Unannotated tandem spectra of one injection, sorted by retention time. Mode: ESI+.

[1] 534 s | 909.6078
# m/z,height
140.9462,36
175.0142,999
176.0173,48
185.1406,33
193.0257,43
299.2703,31
315.1681,443
316.1732,95
325.2128,31
365.1382,36
405.8401,36
433.2512,31
455.3259,625
455.3861,56
456.3282,190
457.3289,57
594.2413,31
770.5247,41

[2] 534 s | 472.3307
# m/z,height
141.1630,30
175.0137,999
176.0179,80
193.0250,35
315.1702,351
316.1726,42
455.3269,131
456.3271,42

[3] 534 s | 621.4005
# m/z,height
107.9668,413
152.1134,413
163.0760,345
174.1524,327
177.0901,327
197.1454,362
211.1161,327
242.1661,379
244.1689,362
277.1398,345
293.2068,396
309.2815,327
328.2747,345
329.2537,327
330.2299,448
343.1914,327
365.1222,396
387.2221,379
429.8892,327
475.2964,310
477.3068,500
487.8710,327
617.9252,345
618.2973,413
618.9140,327
619.2889,310
619.4181,999
619.4518,637

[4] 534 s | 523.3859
# m/z,height
125.0002,42
131.1064,34
145.1207,310
175.0114,35
177.1103,34
233.1704,37
239.1395,93
243.0981,523
244.1006,118
253.1769,35
265.1501,40
301.1857,42
338.1056,37
366.8788,37
383.2520,999
384.2580,155
385.2521,77
388.8435,35
409.3402,40
441.2931,42
478.3089,66
479.3099,120
481.3236,50
490.3950,35
504.3081,35
507.5010,35
521.2120,416
521.4565,45

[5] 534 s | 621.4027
# m/z,height
123.0044,617
123.1190,676
127.1174,676
164.1416,558
169.0763,617
223.1469,705
231.2015,646
233.1803,764
267.2474,588
275.1641,588
279.1326,588
301.9142,705
310.9102,617
313.2705,999
323.2045,588
345.2571,617
388.2831,646
399.3578,617
429.3823,588
481.0576,676
495.3163,705
583.4899,588
600.4660,823
603.4513,705
617.7869,676
618.4660,588
619.4272,793
619.4685,793

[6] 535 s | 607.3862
# m/z,height
105.0349,221
115.1129,301
117.0909,504
173.1523,813
175.1319,469
214.1529,928
231.1922,548
231.9821,239
232.1902,274
241.1954,230
243.1724,725
244.1751,283
247.1854,336
255.1541,389
269.7151,451
272.1982,301
289.2331,407
307.2486,318
309.2263,248
319.2315,354
330.7469,230
347.2824,416
405.3190,265
563.3829,256
598.4574,513
600.4343,230
604.4099,301
605.4003,999

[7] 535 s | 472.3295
# m/z,height
175.0142,999
176.0168,49
193.0235,53
315.1702,244
316.1714,60
455.3240,100

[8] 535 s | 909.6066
# m/z,height
163.1091,40
175.0134,999
175.1298,42
176.0189,61
177.0927,44
178.1579,40
193.0292,87
217.1323,40
217.9299,42
271.2208,47
273.0936,40
297.0492,44
313.1544,40
315.1693,523
316.1772,125
317.1780,40
333.1689,49
347.9221,42
455.3258,849
455.4150,40
456.3302,186
457.3303,97
493.2828,76
538.3359,40
545.3239,47
563.3687,42
787.6332,44
865.0646,42

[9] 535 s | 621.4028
# m/z,height
97.0740,558
107.9689,442
122.0954,442
133.1018,534
139.0760,511
146.0499,442
176.1364,465
181.9596,511
183.0985,488
205.1077,697
210.1179,488
255.1920,442
272.1975,511
301.2272,720
337.0975,976
346.2628,511
365.1298,999
367.1532,604
402.7941,488
414.6835,511
474.2879,744
477.3080,651
524.8640,488
535.4155,488
563.3831,465
618.2903,651
618.6141,558
619.4108,837

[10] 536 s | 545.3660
# m/z,height
120.9689,234
133.0835,247
175.0075,321
185.1107,999
185.1380,247
187.1153,284
220.2047,259
265.0836,592
311.2856,234
337.0892,222
405.2484,247
455.3261,284
477.3083,382
478.3088,395
508.4211,210
518.4885,271
525.4107,271
543.3898,247
543.4330,222
543.8256,259

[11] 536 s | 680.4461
# m/z,height
105.0349,67
246.1551,62
251.0360,76
261.1125,69
307.1072,187
327.0750,553
327.7635,65
328.0812,62
337.1019,497
338.1048,136
347.2476,69
363.1641,74
365.1336,999
366.1379,326
367.1295,76
383.1378,629
384.1434,132
439.2010,638
440.2022,187
494.3427,60
495.2638,308
496.2668,83
607.3784,60
608.3990,116
663.4507,967
664.4584,421
665.4595,231
677.6192,74

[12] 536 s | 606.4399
# m/z,height
112.0496,301
115.1115,494
116.1096,301
117.0880,325
129.0480,289
131.0659,289
173.1508,975
180.0685,289
203.1590,313
225.0718,590
226.0850,361
269.7120,325
328.2568,325
365.1378,349
366.1415,409
381.1571,301
385.7997,313
397.2827,325
433.2545,433
447.2130,313
493.2724,506
545.3835,590
597.9517,999
598.4601,794
598.9574,506
600.4258,626
600.9397,506
604.4705,542

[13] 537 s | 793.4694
# m/z,height
201.1115,34
314.2346,42
337.1029,999
338.1051,229
339.1101,69
477.3062,31
481.2742,40
789.5570,31

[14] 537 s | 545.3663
# m/z,height
175.0036,204
185.1145,999
186.1191,285
187.1207,214
199.0960,194
255.1157,214
264.1332,214
265.0805,357
266.2344,214
287.1303,224
319.1818,194
337.1056,428
349.1730,255
365.0989,194
405.2304,163
406.2529,204
427.3620,204
466.2771,214
477.3121,377
486.4801,194
507.4115,194
508.4121,234
542.3521,194
543.3434,224
543.3809,183

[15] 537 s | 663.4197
# m/z,height
141.1115,308
142.1123,121
175.1298,117
185.1379,126
239.0944,98
244.1752,112
251.0434,182
257.0341,107
289.2374,103
307.1164,112
308.1470,107
318.3193,98
327.0756,999
328.0796,290
365.1314,117
380.9374,107
383.1385,859
384.1404,215
386.2565,112
439.1997,597
440.1986,135
495.2655,257
496.2697,103
515.8344,103
521.4080,103
530.4264,121
607.3906,826
608.3906,313

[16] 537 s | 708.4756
# m/z,height
115.0515,32
147.1138,42
216.9274,35
251.1251,44
293.2477,32
307.1082,42
323.2939,33
327.0764,181
363.1794,30
365.1347,999
366.1381,256
367.1482,67
383.1362,279
384.1411,104
384.1883,44
385.1788,37
439.1997,280
440.2067,127
441.2032,33
495.2638,254
496.2681,57
607.4052,61
609.3804,42
621.4296,32
663.4505,498
664.4542,151
665.4573,48

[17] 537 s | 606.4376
# m/z,height
115.1091,366
117.0869,411
141.1091,322
158.9614,255
173.1543,355
179.0693,266
186.1294,355
199.0988,288
225.0733,954
261.1078,488
299.2395,255
309.2124,266
313.3233,266
328.7505,322
365.1348,377
415.1572,255
433.2428,588
493.2598,311
493.3185,355
495.2901,266
524.4495,533
545.2637,255
545.3768,999
546.3796,577
591.5983,311
597.9495,488
598.4489,522
600.9367,377

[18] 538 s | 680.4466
# m/z,height
251.0449,52
261.1025,38
307.1069,31
327.0765,147
328.0790,51
337.1029,200
338.1061,91
365.1345,543
366.1364,92
383.1395,319
384.1440,73
439.2003,241
440.2050,105
495.2657,97
496.2655,48
607.3883,80
608.3871,44
663.4510,999
664.4534,428
665.4592,102

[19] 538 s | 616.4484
# m/z,height
101.0578,171
111.0415,245
129.0515,283
133.1018,82
134.0968,85
183.0954,106
201.1125,206
241.0691,106
255.1922,619
256.1945,318
273.1981,91
311.1527,88
327.2497,675
328.2534,200
329.1554,501
329.2626,94
330.1619,192
337.1042,91
345.2581,177
346.2588,103
347.2698,100
455.2957,304
456.2965,100
473.3099,507
474.3081,121
599.4494,999
600.4577,365
601.4587,85

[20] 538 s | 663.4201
# m/z,height
107.9606,112
173.1569,108
214.1399,112
233.1782,121
251.0461,160
252.0637,99
259.1678,130
302.7128,108
307.1052,160
308.1505,117
327.0753,787
327.1698,104
328.0798,130
360.2789,108
365.1349,199
371.2330,117
383.1410,999
384.1415,117
407.2914,130
439.2006,679
440.2015,160
441.2166,112
495.2624,117
496.2649,169
551.3238,251
607.3865,791
608.3878,381
661.4682,164

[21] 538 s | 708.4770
# m/z,height
251.0435,113
307.1053,41
327.0748,170
328.0786,76
365.1342,999
365.2394,32
366.1375,182
367.1407,40
368.1405,35
383.1381,258
383.2692,32
384.1378,72
406.8863,32
439.2024,284
440.2051,107
441.2153,70
495.2614,151
496.2662,56
607.3879,44
608.3894,44
621.4410,48
622.4391,44
663.4502,602
664.4553,212
665.4485,74

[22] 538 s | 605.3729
# m/z,height
105.0695,462
116.1181,629
161.0612,574
175.1316,722
178.0931,758
207.0614,481
214.1516,629
215.0457,425
215.1594,444
231.1934,999
232.1960,592
261.1025,592
261.2042,444
269.7266,981
281.1358,481
299.2395,481
313.2392,481
330.2409,425
354.9402,462
365.1247,777
366.1430,555
388.2792,444
423.8142,500
511.8189,481
517.3753,758
557.9081,647
602.4474,481
603.3684,462

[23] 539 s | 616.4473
# m/z,height
101.0576,119
111.0413,228
112.0439,66
129.0523,298
130.0550,83
147.0637,60
183.0989,84
201.1103,165
255.1928,583
256.1932,132
273.2041,122
309.2755,89
311.1426,68
327.2509,999
328.2546,233
329.1563,209
330.1556,119
345.2615,210
346.2623,81
437.2854,189
455.2986,437
456.2992,117
473.3068,605
474.3141,192
477.3118,77
599.4517,816
600.4493,445
601.4547,155

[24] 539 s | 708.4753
# m/z,height
251.0445,117
274.1855,36
300.1791,37
307.1048,76
327.0762,245
328.0757,118
331.6877,34
363.1729,37
365.1339,999
366.1370,351
367.1391,91
383.1379,452
384.1421,102
439.1997,682
440.2029,185
441.2015,48
459.1863,34
495.2628,319
496.2671,72
497.2643,46
551.3232,51
607.3902,63
621.4328,54
663.4549,513
664.4527,215
665.4632,78
665.5679,39
706.5272,37

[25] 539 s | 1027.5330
# m/z,height
365.1346,999
366.1370,265
495.2667,39
664.4525,43
685.4316,132
686.4361,56

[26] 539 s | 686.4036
# m/z,height
121.0695,393
149.1342,344
150.0631,409
173.1307,360
216.1346,475
221.1409,344
227.1954,409
233.0759,360
234.1828,409
235.1269,360
241.1988,344
251.0420,344
251.1806,344
255.1951,360
271.1554,377
311.1137,393
329.0822,475
385.1266,426
385.2262,360
386.1393,360
427.3210,360
438.3023,491
441.2083,524
444.3459,360
494.3307,426
665.4568,999
666.4517,720
669.5130,393

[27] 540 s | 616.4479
# m/z,height
101.0586,177
111.0425,196
112.0463,66
127.1469,65
129.0520,332
183.1026,87
201.1101,229
202.1153,59
255.1927,687
256.1971,107
273.2015,89
311.1511,83
327.2514,833
328.2528,252
329.1551,373
329.2410,62
330.1649,63
345.2631,186
437.2850,95
455.2962,303
456.2998,92
473.3065,530
474.3107,122
475.3145,81
599.4494,999
600.4533,386
601.4500,125
614.4485,78

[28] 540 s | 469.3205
# m/z,height
112.0812,58
149.1318,41
153.0049,62
157.0018,88
175.0142,999
176.0136,80
177.0241,67
177.1256,97
193.0249,34
195.1364,146
208.9121,45
243.9330,45
263.2422,43
296.0565,43
315.1691,258
329.1833,69
359.2533,43
427.3539,43
455.3259,118
456.3279,82
466.3631,54
469.3158,45

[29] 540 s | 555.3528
# m/z,height
105.0309,130
106.0352,100
121.1001,57
123.0430,93
155.1024,46
169.0583,52
177.0891,999
178.0903,93
179.0907,50
219.1292,50
228.1974,46
239.1529,52
259.9430,50
265.1690,50
265.9555,52
267.2605,55
337.1039,43
415.0277,43
421.2519,43
515.3966,43
553.3849,39
555.3566,52

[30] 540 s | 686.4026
# m/z,height
97.0956,657
109.0624,578
158.1554,605
161.0968,578
170.0887,526
175.1272,552
188.1420,578
199.1662,578
233.0779,763
243.9428,736
244.1379,578
248.1273,526
267.1533,657
268.1291,578
308.1443,552
327.7599,683
329.0822,605
359.7509,552
377.3262,631
385.1492,552
465.3289,578
490.0739,526
598.7964,631
600.4225,657
652.4886,631
665.4617,999
666.4662,683
684.3553,578

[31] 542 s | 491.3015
# m/z,height
100.0822,454
105.0145,568
177.0174,295
320.8926,477
337.1438,681
338.1020,999
351.1597,386
354.0493,454
415.2666,454
449.3835,318
453.8382,477
489.2672,522
489.3094,636

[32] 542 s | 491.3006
# m/z,height
177.0186,385
203.0229,385
223.1112,473
337.0989,298
337.1509,999
338.0982,368
338.1582,368
351.1589,228
365.1215,333
405.3716,508
450.3547,350
489.2332,368

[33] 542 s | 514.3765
# m/z,height
91.0510,63
105.0320,176
109.0602,57
141.0878,85
143.0785,54
155.1023,57
156.9997,57
175.0137,999
176.0146,196
177.0903,464
178.0925,63
181.0456,57
193.0198,142
226.9456,71
255.1233,63
256.1260,63
277.9479,77
315.1725,159
316.1753,88
324.3027,63
329.1805,159
377.1902,71
378.2065,63
430.2066,60
439.1891,63
469.3440,216
470.3486,140
477.3099,88

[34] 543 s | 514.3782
# m/z,height
105.0304,47
107.0823,38
109.0597,42
127.1488,36
153.0515,116
175.0132,999
176.0169,116
177.0894,206
178.0968,74
181.0482,180
182.0560,41
183.1011,36
193.0204,92
207.1713,49
216.0380,44
217.1440,39
226.9556,36
255.1205,304
256.1217,82
311.1871,38
315.1688,234
329.1855,257
367.2533,52
378.2142,64
385.2722,39
469.3434,327
470.3444,113
477.3072,42

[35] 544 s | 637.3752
# m/z,height
95.0823,488
102.9970,511
105.0287,488
115.1154,558
117.0863,511
141.1114,999
173.1541,628
177.0882,883
199.0566,511
231.1884,790
236.1552,651
241.2079,534
243.1819,651
261.2040,534
266.0007,604
290.2422,488
301.2201,697
301.7123,651
330.2263,534
337.1022,744
358.2814,581
365.1238,558
385.8109,581
417.0631,534
634.4404,860
635.3337,534
635.4465,976
635.4979,837

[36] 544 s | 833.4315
# m/z,height
115.0749,35
115.1090,48
117.0927,41
165.0828,34
174.0763,37
175.0114,46
177.1271,46
217.1792,62
243.9330,39
305.1944,37
309.2751,35
329.1974,39
337.1053,44
337.1776,37
345.9112,37
365.1337,999
366.1362,283
367.1292,44
396.3715,37
413.2512,37
471.9740,35
491.3199,39
519.3569,161
520.3689,78
647.4329,39
671.1495,37
705.5319,39
754.0407,39

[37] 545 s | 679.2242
# m/z,height
327.0753,92
337.1022,414
338.1075,123
339.1067,48
345.1593,34
365.1334,999
366.1367,198
367.1404,81
383.1386,65
439.1961,98
608.4023,35
663.4506,216
664.4553,112

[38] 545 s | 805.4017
# m/z,height
98.9794,36
141.1096,103
167.1019,45
177.0213,37
245.2262,52
249.1679,37
277.1413,41
277.2159,37
283.2587,50
284.2582,36
302.2251,50
337.1023,999
338.1059,228
339.1108,39
351.7335,45
353.1967,43
356.1959,39
362.8873,36
486.9624,34
492.3092,43
517.3163,43
547.4011,34
663.4305,34
714.6869,34
721.3215,50
733.5022,37
734.5041,57
791.5660,39

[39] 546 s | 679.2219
# m/z,height
283.2610,54
320.1521,32
337.1031,355
338.1045,132
365.1335,999
366.1376,240
367.1390,40
383.1366,39
439.2016,82
663.4511,150
664.4494,49

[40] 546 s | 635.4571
# m/z,height
111.0856,279
115.1077,322
117.0901,301
141.1152,355
151.1170,269
159.1319,398
175.1417,290
214.1543,290
233.1707,236
283.2637,999
284.2679,301
293.1390,247
295.1504,365
309.2213,376
337.0977,612
461.3144,269
573.4553,247
617.9349,269
626.9729,655
627.4689,763
629.9581,365
632.5707,279
633.2557,236
633.4428,623

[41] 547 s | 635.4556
# m/z,height
115.1087,112
117.0876,115
141.1126,104
173.1517,254
214.1630,77
231.1908,134
231.2286,77
242.9153,77
243.1775,79
269.7133,82
283.2616,170
298.7339,120
337.0990,115
338.2846,96
356.7852,74
365.1325,85
385.7950,74
509.3058,90
539.9191,68
626.9727,202
627.4760,342
627.9744,115
629.4461,71
629.9587,186
633.4294,68
635.4486,999

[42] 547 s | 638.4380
# m/z,height
101.0951,61
115.1097,152
117.0913,87
173.1492,119
175.1338,91
233.1711,124
269.7133,61
290.2388,61
291.2096,59
298.7393,106
307.0171,56
321.1061,54
337.0996,67
365.1240,89
386.3109,74
398.9802,54
405.3177,67
626.9739,224
627.4760,232
629.4568,106
629.9637,72
634.9205,63
635.4540,676
635.4810,686
635.9913,999
636.4500,426
636.4925,415
636.8410,54

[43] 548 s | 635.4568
# m/z,height
115.1102,74
173.1513,220
175.1331,52
231.1953,102
241.2045,49
270.2249,79
272.1988,66
283.2623,62
284.2613,46
298.7380,75
299.2472,44
337.1037,56
366.1367,85
377.2367,46
447.2969,51
503.3665,48
525.4288,44
598.7816,46
626.9691,295
627.4767,166
627.9783,143
629.4443,105
629.9568,46
633.2717,82
633.4354,57
635.4518,999

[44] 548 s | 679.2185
# m/z,height
283.2615,88
337.1029,529
338.1050,116
365.1341,999
366.1366,264
367.1380,52
383.1397,47
384.1493,32
495.2592,40
663.4565,63
676.6060,42
677.4548,31

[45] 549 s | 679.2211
# m/z,height
141.1162,30
283.2621,60
337.1029,593
338.1037,115
365.1328,999
366.1342,212
367.1389,59
439.2003,42
495.2881,37
663.4484,66
664.4550,34
676.5986,36

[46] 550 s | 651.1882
# m/z,height
108.0825,34
117.0911,37
119.0847,34
125.0547,37
129.9915,35
151.1097,31
155.1394,31
209.1103,38
209.1506,37
231.1922,31
233.1676,32
242.9247,35
251.1175,32
298.8612,40
303.1971,38
312.1876,35
323.2795,37
337.1024,999
338.1060,186
339.1071,81
409.2879,32
485.2967,31
647.4078,31
648.4237,31
649.4867,37

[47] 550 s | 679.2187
# m/z,height
283.2610,57
337.1024,580
338.1078,165
339.1049,33
365.1326,999
366.1362,234
367.1404,44
368.1425,32
663.4515,56
665.4645,40

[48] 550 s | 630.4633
# m/z,height
111.0393,170
129.0527,151
201.1265,95
203.1646,95
215.1288,91
216.1266,103
217.0825,99
231.1914,91
255.1915,202
257.1935,95
273.2053,111
283.2634,278
284.2881,107
341.2634,999
342.2674,428
343.1656,115
359.2779,139
365.1360,107
367.2521,111
410.4028,107
469.3152,111
470.3144,99
487.3221,622
613.4660,396
614.4741,206
615.4781,115
615.5561,99
626.9476,99

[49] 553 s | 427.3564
# m/z,height
107.0699,86
145.1189,65
155.1096,65
157.0993,72
163.1267,65
164.1363,72
191.9239,89
193.0742,79
205.1928,79
231.2345,82
256.0753,72
301.1889,69
309.2772,999
310.2819,295
315.1380,69
365.2086,72
373.7036,79
392.2811,65
407.3271,127
408.3268,69
425.2896,48

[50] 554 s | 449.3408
# m/z,height
149.0201,264
150.0289,344
171.1325,287
192.9403,161
216.9243,218
310.2799,253
312.2893,218
365.1297,999
366.1392,528
405.3446,402
433.2072,413
447.0738,230
447.2546,230
447.8266,218

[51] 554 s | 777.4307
# m/z,height
105.0318,287
106.0356,325
111.0416,512
124.0495,299
175.0139,449
177.0883,437
178.0942,449
232.1970,287
245.8929,287
269.7170,299
279.1900,337
308.8557,325
327.1169,287
337.1104,299
365.1313,399
377.1906,299
379.1929,349
397.3734,375
399.1775,749
401.2491,299
417.1862,824
418.1887,574
498.1497,312
515.2540,287
637.3023,999
693.9091,287
706.5302,287
774.5625,287

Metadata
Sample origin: Homo sapiens
MS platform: maXis
Study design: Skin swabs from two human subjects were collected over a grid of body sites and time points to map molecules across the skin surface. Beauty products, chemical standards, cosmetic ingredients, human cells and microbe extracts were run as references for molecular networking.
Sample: material: skin swab
Data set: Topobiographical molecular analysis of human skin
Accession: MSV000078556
